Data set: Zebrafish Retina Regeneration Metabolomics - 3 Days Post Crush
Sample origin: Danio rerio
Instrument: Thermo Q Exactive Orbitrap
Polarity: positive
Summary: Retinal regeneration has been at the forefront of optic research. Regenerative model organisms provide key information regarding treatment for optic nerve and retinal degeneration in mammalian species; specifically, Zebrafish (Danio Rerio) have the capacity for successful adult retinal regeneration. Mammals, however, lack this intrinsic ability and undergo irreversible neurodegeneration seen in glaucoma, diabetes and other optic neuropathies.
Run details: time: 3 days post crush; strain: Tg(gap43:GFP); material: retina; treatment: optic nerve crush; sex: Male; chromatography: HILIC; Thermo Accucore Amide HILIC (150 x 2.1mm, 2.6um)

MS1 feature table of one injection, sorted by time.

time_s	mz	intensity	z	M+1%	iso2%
161	123.964	4.6e5	-	-	-
161	145.985	3.8e5	-	-	-
161	126.128	3.8e5	-	-	-
161	119.035	3.4e5	-	-	-
161	295.104	3.0e5	-	-	-
161	176.118	1.8e5	-	-	-
162	372.077	3.7e5	-	-	-
162	332.331	3.0e5	-	-	-
162	333.300	2.2e5	-	-	-
163	105.070	2.5e5	-	-	-
163	174.022	2.2e5	-	-	-
164	172.144	1.3e6	-	-	-
165	114.128	8.3e5	1	9	-
165	257.113	6.4e5	-	-	-
165	73.065	6.1e5	-	-	-
165	313.114	3.2e5	-	-	-
165	102.055	2.5e5	-	-	-
165	189.102	2.2e5	-	-	-
165	110.035	2.1e5	-	-	-
165	136.089	1.8e5	-	-	-
166	164.143	2.7e6	1	14	-
166	268.096	1.4e6	-	-	-
166	293.104	5.5e5	-	-	-
166	122.094	5.3e5	-	-	-
166	244.191	4.5e5	-	-	-
166	328.248	3.0e5	-	-	-
166	184.170	2.6e5	-	-	-
166	268.090	2.2e5	-	-	-
166	212.143	1.9e5	-	-	-
167	84.081	3.4e6	-	-	-
167	110.035	3.1e5	-	-	-
167	360.362	2.7e5	-	-	-
167	282.156	2.3e5	-	-	-
168	137.043	2.6e6	-	-	-
168	294.100	2.0e6	-	-	-
168	170.129	8.4e5	1	11	-
168	137.059	7.3e5	-	-	-
168	242.284	2.4e5	-	-	-
168	134.096	2.0e5	-	-	-
169	131.162	9.6e5	-	-	-
169	405.139	3.6e5	-	-	-
169	237.123	2.7e5	-	-	-
169	86.061	2.5e5	-	-	-
169	73.029	2.5e5	-	-	-
169	543.186	2.4e5	-	-	-
169	176.143	2.2e5	-	-	-
169	258.069	1.9e5	-	-	-
169	151.123	1.8e5	-	-	-
170	111.092	2.3e5	-	-	-
170	129.091	1.9e5	-	-	-
170	302.196	1.9e5	-	-	-
170	179.162	1.8e5	-	-	-
171	348.210	7.0e5	1	30	-
171	67.025	3.6e5	-	-	-
171	123.094	3.1e5	-	-	-
171	520.159	3.0e5	-	-	-
171	178.072	1.9e5	-	-	-
172	173.107	3.5e6	1	14	-
172	164.143	3.1e6	-	-	-
172	327.156	2.2e6	1	21	-
172	144.081	2.0e6	1	10	-
172	268.096	1.4e6	-	-	-
172	268.098	1.1e6	-	-	-
172	270.111	8.8e5	-	-	-
172	134.071	8.3e5	-	-	-
172	119.035	6.0e5	-	-	-
172	270.315	4.4e5	-	-	-
172	67.030	2.0e5	-	-	-
173	309.145	8.5e5	1	20	-
173	206.129	5.8e5	-	-	-
173	109.084	4.7e5	-	-	-
173	220.182	4.4e5	-	-	-
173	162.128	3.8e5	-	-	-
174	113.035	1.3e6	-	-	-
174	178.159	1.1e6	-	-	-
174	182.104	7.5e5	1	12	-
174	221.153	2.8e5	-	-	-
174	186.103	2.8e5	-	-	-
174	239.128	2.4e5	-	-	-
174	136.076	2.2e5	-	-	-
174	268.120	1.7e5	-	-	-
174	143.107	1.5e5	-	-	-
175	137.029	6.0e5	-	-	-
175	261.242	6.0e5	-	-	-
175	148.112	5.6e5	-	-	-
175	224.092	5.0e5	-	-	-
175	243.170	3.2e5	-	-	-
175	110.035	3.2e5	-	-	-
175	137.061	3.1e5	-	-	-
175	332.135	2.4e5	-	-	-
175	137.003	2.3e5	-	-	-
175	124.097	2.1e5	-	-	-
177	149.117	6.6e5	-	-	-
177	251.139	2.0e5	-	-	-
177	268.118	1.6e5	-	-	-
177	789.481	1.6e5	-	-	-
178	164.143	2.9e6	-	-	-
178	196.097	1.0e6	-	-	-
178	335.006	5.6e5	-	-	-
178	119.035	5.4e5	-	-	-
178	274.081	5.1e5	-	-	-
178	337.004	3.0e5	-	-	-
178	144.138	2.8e5	-	-	-
178	224.201	1.9e5	-	-	-
178	184.144	1.7e5	-	-	-
179	195.099	8.0e5	-	-	-
179	832.585	6.8e5	1	57	-
179	116.144	5.4e5	-	-	-
179	311.117	4.6e5	-	-	-
179	202.180	3.6e5	-	-	-
179	110.035	3.4e5	-	-	-
179	216.196	3.2e5	-	-	-
179	239.994	2.5e5	-	-	-
179	804.553	2.2e5	1	49	-
179	245.077	1.8e5	-	-	-
179	162.076	1.7e5	-	-	-
179	163.039	1.6e5	-	-	-
180	74.097	3.0e6	-	-	-
180	135.102	2.9e6	1	9	-
180	119.086	1.7e6	1	9	6
180	272.150	6.3e5	-	-	-
180	858.503	3.7e5	1	56	-
180	124.103	2.7e5	-	-	-
180	167.091	1.9e5	-	-	-
180	182.081	1.8e5	-	-	-
180	92.946	1.6e5	-	-	-
181	149.117	6.2e5	-	-	-
181	137.053	4.3e5	-	-	-
181	137.038	3.5e5	-	-	-
181	160.108	2.4e5	-	-	-
181	145.076	2.1e5	-	-	-
181	171.113	1.7e5	-	-	-
181	277.191	1.7e5	-	-	-
181	172.112	1.6e5	-	-	-
181	105.034	1.6e5	-	-	-
182	346.222	1.2e6	-	-	-
182	175.002	1.2e6	-	-	-
182	103.125	1.0e6	-	-	-
182	137.039	3.7e5	-	-	-
182	160.025	2.9e5	-	-	-
182	106.087	2.7e5	-	-	-
182	312.217	2.3e5	-	-	-
182	135.092	2.3e5	-	-	-
182	334.176	1.9e5	-	-	-
182	296.063	1.8e5	-	-	-
182	316.321	1.5e5	-	-	-
182	109.101	1.5e5	-	-	-
183	187.123	2.5e5	-	-	-
183	198.044	2.5e5	-	-	-
183	300.217	2.3e5	-	-	-
183	208.108	1.7e5	-	-	-
183	284.294	1.6e5	-	-	-
183	291.216	1.6e5	-	-	-
184	203.139	1.5e6	1	17	-
184	348.191	8.5e5	1	23	-
184	236.150	5.4e5	-	-	-
184	339.177	2.1e5	-	-	-
184	89.618	1.8e5	-	-	-
184	220.178	1.6e5	-	-	-
184	339.134	1.6e5	-	-	-
185	100.112	1.2e6	-	-	-
185	288.289	4.8e5	-	-	-
185	127.073	4.3e5	-	-	-
185	148.087	3.6e5	-	-	-
185	130.065	2.0e5	-	-	-
185	300.290	1.5e5	-	-	-
185	314.146	1.5e5	-	-	-
186	121.076	5.1e5	-	-	-
186	122.094	4.7e5	-	-	-
186	792.553	2.7e5	-	-	-
186	166.123	2.5e5	-	-	-
186	267.181	2.3e5	-	-	-
186	778.537	2.2e5	-	-	-
186	250.180	1.7e5	-	-	-
186	288.217	1.6e5	-	-	-
187	188.128	1.2e6	1	15	-
187	158.129	4.5e5	-	-	-
187	444.239	2.6e5	-	-	-
187	764.522	2.4e5	-	-	-
187	105.070	1.7e5	-	-	-
188	142.123	3.2e6	1	11	-
188	780.554	6.4e5	1	41	-
188	165.112	1.8e5	-	-	-
188	322.077	1.5e5	-	-	-
189	181.010	3.0e5	-	-	-
189	247.165	2.3e5	-	-	-
189	472.342	1.9e5	-	-	-
190	164.057	4.9e5	-	-	-
190	72.081	4.8e5	-	-	-
190	856.582	2.8e5	1	49	-
190	302.111	1.9e5	-	-	-
190	156.102	1.5e5	-	-	-
191	136.022	1.3e6	-	-	-
191	167.091	1.2e6	1	10	-
191	102.117	8.3e5	-	-	-
191	102.135	7.7e5	-	-	-
191	102.137	5.3e5	-	-	-
191	102.120	4.6e5	-	-	-
191	208.083	2.3e5	-	-	-
191	121.065	2.3e5	-	-	-
191	210.160	2.1e5	-	-	-
191	87.719	1.8e5	-	-	-
191	131.107	1.7e5	-	-	-
191	428.373	1.6e5	-	-	-
191	80.050	1.6e5	-	-	-
192	189.073	1.5e6	1	10	-
192	102.139	1.5e6	1	8	16
192	102.117	1.4e6	-	-	-
192	195.149	7.5e5	-	-	-
192	102.121	6.4e5	-	-	-
192	87.045	5.4e5	-	-	-
192	426.357	3.5e5	-	-	-
192	267.145	3.0e5	-	-	-
192	184.118	1.5e5	-	-	-
192	87.719	1.5e5	-	-	-
193	174.091	3.4e6	1	11	-
193	191.118	1.5e6	1	19	-
193	173.107	1.5e6	1	11	-
193	144.081	8.9e5	-	-	-
193	102.155	7.0e5	-	-	-
193	102.135	5.9e5	-	-	-
193	221.095	2.9e5	-	-	-
193	153.127	2.4e5	-	-	-
193	102.148	2.2e5	-	-	-
193	309.145	2.1e5	-	-	-
193	102.109	2.1e5	-	-	-
193	102.157	2.0e5	-	-	-
193	102.146	2.0e5	-	-	-
193	102.101	2.0e5	-	-	-
193	241.222	2.0e5	-	-	-
193	154.086	1.6e5	-	-	-
193	101.551	1.5e5	-	-	-
194	239.225	5.3e5	-	-	-
194	400.342	4.0e5	-	-	-
194	275.075	2.5e5	-	-	-
194	137.132	2.4e5	-	-	-
194	238.093	1.9e5	-	-	-
194	153.091	1.8e5	-	-	-
195	224.125	8.5e5	-	-	-
195	203.118	3.4e5	-	-	-
195	311.117	3.1e5	-	-	-
195	214.155	3.1e5	-	-	-
195	422.326	2.2e5	-	-	-
195	420.187	2.0e5	-	-	-
195	247.042	1.8e5	-	-	-
195	244.144	1.8e5	-	-	-
195	151.079	1.6e5	-	-	-
195	102.710	1.6e5	-	-	-
195	258.108	1.6e5	-	-	-
196	188.054	1.1e6	-	-	-
196	311.153	3.1e5	-	-	-
196	347.225	2.5e5	-	-	-
196	314.091	2.3e5	-	-	-
196	140.082	1.8e5	-	-	-
196	179.107	1.8e5	-	-	-
196	324.092	1.7e5	-	-	-
196	143.107	1.7e5	-	-	-
196	142.047	1.5e5	-	-	-
197	226.082	5.5e5	-	-	-
197	301.139	4.0e5	-	-	-
197	286.201	2.5e5	-	-	-
197	758.569	2.1e5	-	-	-
197	177.055	1.9e5	-	-	-
197	221.186	1.9e5	-	-	-
198	130.086	2.7e6	1	9	-
198	267.127	2.0e6	-	-	-
198	100.076	1.2e6	-	-	-
198	331.137	4.9e5	-	-	-
198	119.049	3.8e5	-	-	-
198	122.099	3.2e5	-	-	-
198	175.023	3.0e5	-	-	-
198	112.051	2.6e5	-	-	-
198	136.052	2.3e5	-	-	-
198	99.081	2.1e5	-	-	-
198	902.493	2.0e5	1	45	-
198	141.959	1.9e5	-	-	-
198	194.118	1.7e5	-	-	-
198	139.112	1.6e5	-	-	-
198	138.066	1.5e5	-	-	-
198	288.192	1.5e5	-	-	-
200	153.041	3.0e6	-	-	-
200	333.167	1.4e6	1	12	-
200	880.512	1.1e6	1	50	18
200	287.160	2.6e5	-	-	-
200	305.268	2.0e5	-	-	-
200	97.617	1.9e5	-	-	-
201	146.092	1.2e6	-	-	-
201	900.551	1.1e6	1	53	15
201	97.617	5.8e5	-	-	-
201	97.728	2.6e5	-	-	-
201	733.557	2.2e5	-	-	-
201	269.020	1.9e5	-	-	-
202	118.123	1.4e6	-	-	-
202	906.600	7.9e5	1	59	-
202	348.191	3.6e5	-	-	-
202	297.082	3.4e5	-	-	-
202	184.064	2.0e5	-	-	-
203	852.553	1.0e6	1	50	30
203	189.123	4.1e5	-	-	-
203	151.072	3.9e5	-	-	-
204	153.041	3.5e6	-	-	-
204	250.105	1.2e6	-	-	-
204	167.069	1.1e6	-	-	-
204	343.295	7.2e5	-	-	-
204	166.069	4.7e5	-	-	-
204	402.212	3.8e5	-	-	-
204	221.153	3.6e5	-	-	-
204	268.130	2.5e5	-	-	-
204	707.541	2.2e5	-	-	-
204	168.077	2.1e5	-	-	-
204	81.045	2.0e5	-	-	-
204	350.207	1.9e5	-	-	-
204	228.134	1.8e5	-	-	-
205	172.119	2.2e6	-	-	-
205	832.584	2.2e6	1	59	-
205	86.072	1.1e6	-	-	-
205	201.123	9.5e5	-	-	-
205	339.141	4.7e5	-	-	-
205	548.274	4.0e5	-	-	-
205	830.570	3.8e5	-	-	-
205	223.064	3.1e5	-	-	-
205	274.201	2.9e5	-	-	-
205	260.116	2.9e5	-	-	-
205	856.582	2.5e5	-	-	-
205	99.081	2.4e5	-	-	-
205	212.128	2.1e5	-	-	-
205	227.139	2.1e5	-	-	-
205	307.206	1.8e5	-	-	-
206	287.150	2.6e6	-	-	-
206	828.552	7.1e5	1	53	-
206	804.553	5.6e5	1	39	-
206	219.113	3.4e5	-	-	-
206	111.092	2.4e5	-	-	-
206	234.128	2.0e5	-	-	-
206	328.248	1.9e5	-	-	-
207	181.133	1.3e6	-	-	-
207	780.553	1.1e6	1	58	-
207	89.618	4.7e5	-	-	-
207	639.351	3.2e5	1	43	-
207	820.585	3.1e5	-	-	-
207	154.044	2.4e5	-	-	-
207	188.164	2.0e5	-	-	-
207	151.112	1.7e5	-	-	-
207	89.617	1.6e5	-	-	-
207	134.096	1.5e5	-	-	-
208	291.045	1.1e6	-	-	-
208	227.120	8.2e5	-	-	-
208	121.059	5.3e5	-	-	-
208	103.076	3.0e5	-	-	-
208	116.017	2.4e5	-	-	-
208	71.048	1.7e5	-	-	-
208	236.164	1.6e5	-	-	-
209	228.122	3.2e6	1	9	-
209	212.103	7.6e5	-	-	-
209	144.138	5.7e5	-	-	-
209	99.043	3.7e5	-	-	-
209	118.069	2.8e5	-	-	-
209	192.159	2.5e5	-	-	-
209	789.476	2.0e5	-	-	-
209	97.076	1.8e5	-	-	-
209	144.102	1.8e5	-	-	-
209	127.112	1.7e5	-	-	-
209	163.039	1.7e5	-	-	-
209	121.053	1.6e5	-	-	-
210	249.107	2.3e6	-	-	-
210	98.072	5.7e5	-	-	-
210	113.108	5.5e5	-	-	-
210	226.119	2.7e5	-	-	-
210	187.155	2.4e5	-	-	-
210	87.718	2.0e5	-	-	-
210	112.051	2.0e5	-	-	-
210	87.719	1.6e5	-	-	-
210	336.311	1.5e5	-	-	-
211	233.124	2.4e6	-	-	-
211	138.103	1.2e6	-	-	-
211	782.568	4.7e5	1	57	-
211	758.570	3.9e5	1	38	-
211	152.022	3.6e5	-	-	-
211	756.552	3.2e5	-	-	-
211	83.061	2.7e5	-	-	-
211	113.386	2.6e5	-	-	-
211	757.555	2.5e5	-	-	-
211	300.217	2.3e5	-	-	-
211	114.753	1.8e5	-	-	-
212	289.047	2.1e6	1	8	-
212	732.553	7.8e5	1	68	-
212	786.600	2.2e5	-	-	-
212	312.217	2.2e5	-	-	-
212	87.720	1.9e5	-	-	-
213	114.070	1.4e6	-	-	-
213	281.161	1.3e6	-	-	-
213	104.071	1.2e6	-	-	-
213	119.049	4.3e5	-	-	-
213	87.721	1.5e5	-	-	-
214	788.616	1.3e6	1	54	16
214	706.538	1.3e6	1	32	-
214	548.274	1.0e6	1	25	-
214	151.079	6.5e5	-	-	-
214	252.116	6.2e5	-	-	-
214	136.052	4.7e5	-	-	-
